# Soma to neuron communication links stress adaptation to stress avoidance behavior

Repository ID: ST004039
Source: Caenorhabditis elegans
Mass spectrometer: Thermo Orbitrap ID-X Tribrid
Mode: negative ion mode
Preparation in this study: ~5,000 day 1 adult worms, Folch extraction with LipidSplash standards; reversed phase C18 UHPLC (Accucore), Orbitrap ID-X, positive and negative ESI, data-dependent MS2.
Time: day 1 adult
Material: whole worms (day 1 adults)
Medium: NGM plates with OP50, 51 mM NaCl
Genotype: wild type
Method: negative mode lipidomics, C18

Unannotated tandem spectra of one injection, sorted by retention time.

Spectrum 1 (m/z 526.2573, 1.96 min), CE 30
59.0139 <162>; 61.9882 <58>; 73.9434 <52>; 87.8923 <48>; 101.8639 <44>; 213.0638 <50>;
224.0701 <181>; 227.2017 <999>; 227.2284 <80>; 242.0807 <52>; 257.2284 <117>; 301.2173 <400>;
374.3527 <50>; 452.2800 <518>

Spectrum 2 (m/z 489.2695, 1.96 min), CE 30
59.0139 <999>; 78.0077 <345>; 80.9656 <422>; 283.1098 <490>; 489.2743 <648>

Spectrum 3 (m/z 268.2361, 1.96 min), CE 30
60.5969 <255>; 70.0632 <252>; 259.6741 <239>; 268.2368 <999>

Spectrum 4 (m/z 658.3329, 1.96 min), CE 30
88.9445 <156>; 141.0164 <999>; 141.1018 <146>; 519.4783 <165>

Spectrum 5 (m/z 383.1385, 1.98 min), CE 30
59.0139 <614>; 150.9888 <999>; 233.7900 <348>; 323.1192 <410>; 369.6544 <359>

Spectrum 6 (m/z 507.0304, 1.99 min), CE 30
59.0138 <192>; 61.9884 <200>; 240.7754 <99>; 284.9746 <999>

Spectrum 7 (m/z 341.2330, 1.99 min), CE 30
59.0140 <999>; 189.2087 <290>; 238.2564 <299>; 341.2308 <602>

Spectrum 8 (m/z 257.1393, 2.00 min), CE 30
87.0087 <529>; 137.0614 <411>; 153.0925 <455>; 257.1411 <999>

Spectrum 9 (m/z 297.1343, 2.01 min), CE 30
101.9364 <752>; 297.1346 <999>

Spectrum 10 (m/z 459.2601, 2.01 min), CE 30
59.0139 <999>; 113.0612 <218>; 140.9870 <233>

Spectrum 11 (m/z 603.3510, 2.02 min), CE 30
303.2339 <481>; 304.2365 <999>; 325.2196 <153>; 529.3137 <152>

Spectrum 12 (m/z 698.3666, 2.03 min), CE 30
115.0401 <999>; 160.8324 <114>; 165.0198 <120>; 166.1470 <119>; 301.2187 <332>; 545.0590 <132>

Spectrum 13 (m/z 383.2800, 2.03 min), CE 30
59.0137 <618>; 165.9126 <528>; 184.1392 <607>; 255.2846 <575>; 383.2747 <999>

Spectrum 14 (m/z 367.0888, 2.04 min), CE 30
69.9594 <211>; 90.9405 <248>; 215.7653 <217>; 307.0793 <235>; 367.0904 <999>

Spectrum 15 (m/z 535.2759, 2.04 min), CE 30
59.0139 <999>; 68.2033 <631>; 77.6142 <719>; 89.4936 <721>; 91.2033 <802>; 152.3444 <679>;
237.0751 <796>

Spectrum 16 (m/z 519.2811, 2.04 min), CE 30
59.0140 <999>; 59.0248 <453>; 97.0661 <530>; 176.0892 <494>; 447.5311 <509>

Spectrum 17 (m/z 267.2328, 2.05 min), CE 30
73.6693 <38>; 267.2325 <999>

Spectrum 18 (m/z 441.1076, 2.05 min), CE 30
59.0139 <187>; 357.0161 <161>; 425.0770 <999>; 441.1092 <101>

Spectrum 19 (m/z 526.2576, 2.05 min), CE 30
59.0137 <67>; 61.9883 <71>; 70.0838 <42>; 224.0691 <122>; 227.2016 <999>; 227.2276 <76>;
244.8498 <43>; 257.2281 <58>; 285.9717 <44>; 301.2167 <231>; 439.0049 <39>; 452.2797 <466>;
483.5096 <43>

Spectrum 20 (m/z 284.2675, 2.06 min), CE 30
59.1290 <91>; 70.5859 <73>; 95.6739 <86>; 284.2677 <999>

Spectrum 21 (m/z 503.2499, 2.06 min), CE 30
59.0138 <999>; 111.0446 <338>; 181.8986 <313>; 255.9732 <356>; 278.2209 <504>; 285.8763 <397>;
461.6531 <308>

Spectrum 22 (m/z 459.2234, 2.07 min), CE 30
50.1336 <240>; 59.0140 <999>; 71.1199 <277>; 124.7663 <287>; 138.5068 <234>; 159.2804 <244>;
203.0838 <307>; 459.2280 <525>

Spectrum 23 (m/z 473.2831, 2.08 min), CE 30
59.0140 <192>; 78.9191 <150>; 80.9170 <240>; 87.0093 <62>; 196.0387 <71>; 277.2171 <999>

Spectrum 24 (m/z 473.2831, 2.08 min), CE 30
59.0139 <194>; 78.9189 <87>; 80.9167 <65>; 277.2172 <119>; 279.1025 <30>; 473.2826 <999>

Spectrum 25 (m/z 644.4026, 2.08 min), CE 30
131.0136 <75>; 212.9325 <94>; 306.9510 <81>; 584.3816 <999>; 585.3820 <194>

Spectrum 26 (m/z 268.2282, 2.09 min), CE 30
50.0774 <911>; 86.0242 <808>; 105.9290 <999>; 238.0838 <851>

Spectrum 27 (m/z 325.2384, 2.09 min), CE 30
59.0138 <377>; 325.2392 <999>

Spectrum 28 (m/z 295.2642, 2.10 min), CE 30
263.9421 <101>; 295.2661 <999>

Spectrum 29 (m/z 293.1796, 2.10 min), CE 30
51.9875 <40>; 96.9604 <109>; 193.1594 <39>; 236.1090 <37>; 262.1133 <34>; 293.1800 <999>

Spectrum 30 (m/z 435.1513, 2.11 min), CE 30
59.0139 <94>; 71.0135 <62>; 72.0618 <57>; 202.1480 <63>; 335.0707 <65>; 359.0126 <63>;
419.1275 <75>; 435.1513 <999>

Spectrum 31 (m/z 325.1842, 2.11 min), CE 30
59.0138 <97>; 325.1855 <999>

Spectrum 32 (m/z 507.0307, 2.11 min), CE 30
59.0141 <66>; 61.9885 <111>; 170.8746 <67>; 227.2023 <98>; 235.1931 <72>; 284.9744 <999>

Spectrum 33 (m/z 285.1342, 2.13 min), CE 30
59.0139 <999>; 285.1356 <688>

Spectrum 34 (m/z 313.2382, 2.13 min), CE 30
59.0139 <999>; 83.0596 <261>; 87.0088 <359>; 91.0219 <434>; 102.1139 <317>; 107.9879 <259>;
200.0495 <286>; 295.2272 <406>; 313.2406 <986>

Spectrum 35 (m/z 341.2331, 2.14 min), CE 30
59.0138 <506>; 63.0309 <403>; 193.8971 <469>; 341.2304 <999>

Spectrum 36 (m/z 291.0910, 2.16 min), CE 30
59.0141 <353>; 61.9881 <182>; 178.0434 <176>; 250.7881 <185>; 291.0916 <999>

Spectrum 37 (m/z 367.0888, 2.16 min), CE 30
57.9966 <127>; 59.0139 <214>; 351.0565 <213>; 367.0890 <999>

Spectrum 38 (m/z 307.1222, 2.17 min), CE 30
52.9657 <34>; 97.8796 <40>; 161.8234 <32>; 197.8159 <31>; 223.0282 <79>; 224.0293 <319>;
291.0916 <79>; 292.0923 <999>; 293.0926 <79>

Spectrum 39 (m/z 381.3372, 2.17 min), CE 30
61.9885 <237>; 120.0478 <168>; 217.0024 <355>; 381.3414 <999>

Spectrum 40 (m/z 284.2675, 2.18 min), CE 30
57.0345 <97>; 59.0138 <110>; 121.0298 <124>; 284.2672 <999>

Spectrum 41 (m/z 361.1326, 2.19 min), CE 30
59.0139 <408>; 170.1697 <99>; 196.8927 <95>; 361.1322 <999>

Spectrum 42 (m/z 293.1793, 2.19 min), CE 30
54.6509 <910>; 80.1969 <999>; 145.3989 <901>; 254.9999 <936>; 268.8536 <917>

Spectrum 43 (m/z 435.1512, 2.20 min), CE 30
59.0137 <64>; 80.0565 <27>; 99.0447 <34>; 359.0121 <70>; 387.2859 <37>; 419.1193 <70>;
435.1516 <999>

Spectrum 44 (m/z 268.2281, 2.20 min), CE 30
58.9277 <800>; 59.0139 <910>; 111.8959 <818>; 154.0576 <999>

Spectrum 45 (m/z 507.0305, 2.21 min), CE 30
59.0139 <128>; 61.9886 <97>; 223.0561 <75>; 284.9746 <999>

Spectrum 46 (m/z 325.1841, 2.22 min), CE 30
57.0312 <209>; 147.8548 <198>; 325.1854 <999>

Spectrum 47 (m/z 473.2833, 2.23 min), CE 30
59.0137 <245>; 87.0086 <55>; 443.3274 <44>; 473.2830 <999>

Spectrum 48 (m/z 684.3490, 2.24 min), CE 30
141.0168 <999>; 197.2486 <88>; 265.7205 <91>; 343.6583 <97>; 567.6873 <103>; 681.5835 <110>

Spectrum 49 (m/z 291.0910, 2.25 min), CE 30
59.0140 <112>; 105.1719 <73>; 164.3760 <74>; 220.6993 <65>; 222.8918 <68>; 262.6075 <68>;
291.0907 <999>

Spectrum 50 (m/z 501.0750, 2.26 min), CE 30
59.0139 <226>; 97.0667 <75>; 120.9598 <67>; 284.9747 <156>; 303.2325 <999>; 304.2358 <650>;
323.7751 <68>; 353.0384 <206>; 376.3658 <78>; 501.0737 <314>

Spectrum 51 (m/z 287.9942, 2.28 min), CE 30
59.0138 <999>; 203.9742 <118>; 227.9747 <131>
